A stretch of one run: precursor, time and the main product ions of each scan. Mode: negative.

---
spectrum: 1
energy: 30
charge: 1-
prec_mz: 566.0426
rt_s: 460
moz: [175.0614,206.0457,289.9992,311.9800,329.9908,337.9939,406.0458,428.0273,452.0066,474.0339]
rel_int: [32,18,76,95,18,10,100,41,9,64]

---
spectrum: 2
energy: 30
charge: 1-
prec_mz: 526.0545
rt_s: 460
moz: [174.2244,228.0273,229.0319,268.0215,296.0144,317.9315,317.9978,412.0641]
rel_int: [2,100,2,13,58,2,11,8]

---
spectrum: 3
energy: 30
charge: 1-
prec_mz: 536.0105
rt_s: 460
moz: [104.9334,319.9865,383.9797,422.0204,440.0276,444.0015]
rel_int: [6,10,7,100,12,29]

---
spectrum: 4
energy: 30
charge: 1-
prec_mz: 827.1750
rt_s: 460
moz: [73.9414,145.8749,206.0459,228.0279,288.9655,457.0616,458.0647,466.1279,619.1118]
rel_int: [4,4,28,42,4,100,6,5,9]

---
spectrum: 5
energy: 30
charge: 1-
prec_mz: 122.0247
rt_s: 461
moz: [84.0213,94.0297,94.9803,95.0134,122.0252]
rel_int: [21,41,21,100,99]

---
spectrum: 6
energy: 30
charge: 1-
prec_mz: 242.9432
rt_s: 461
moz: [118.9663,146.9613,174.9561,175.0612,175.9600]
rel_int: [2,79,100,5,2]

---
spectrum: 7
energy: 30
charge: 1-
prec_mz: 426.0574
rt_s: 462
moz: [137.0240,162.0563,197.0453,206.0454,207.0484,211.0613,228.0276,239.0562,359.0981,368.0996]
rel_int: [3,8,15,100,6,3,21,8,17,27]

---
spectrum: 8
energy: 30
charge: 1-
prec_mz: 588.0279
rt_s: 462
moz: [62.0250,78.9587,112.9855,173.2038,228.0288,279.3310,311.9819,406.0470,428.0251,474.0363]
rel_int: [16,24,26,18,39,16,100,42,34,77]

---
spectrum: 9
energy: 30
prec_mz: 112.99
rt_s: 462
moz: [68.9951,84.9902]
rel_int: [100,3]

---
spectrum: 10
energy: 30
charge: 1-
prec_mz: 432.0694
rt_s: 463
moz: [61.9877,102.0501,203.0825,206.1018,212.1637,225.0173,225.0654,228.0845,412.0619,422.9065]
rel_int: [29,21,96,100,30,54,32,58,49,25]

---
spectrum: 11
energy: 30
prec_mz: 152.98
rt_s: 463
moz: [64.9983,108.9886,109.0296,112.9853,152.9785]
rel_int: [15,100,3,6,23]

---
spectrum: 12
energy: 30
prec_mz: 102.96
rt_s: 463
moz: [59.0130,74.0239,74.9614,76.9900,102.9567]
rel_int: [100,28,36,19,26]

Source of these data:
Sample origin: Zea mays
MS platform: Thermo Q Exactive Orbitrap
Time: 16 days after pollination
Method: negative mode
Material: Maize kernel
Treatment: control temperature (normal day / normal night)
This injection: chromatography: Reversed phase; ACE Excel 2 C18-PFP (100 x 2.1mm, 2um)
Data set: 2014 Biotron Experiment Metabolites
Repository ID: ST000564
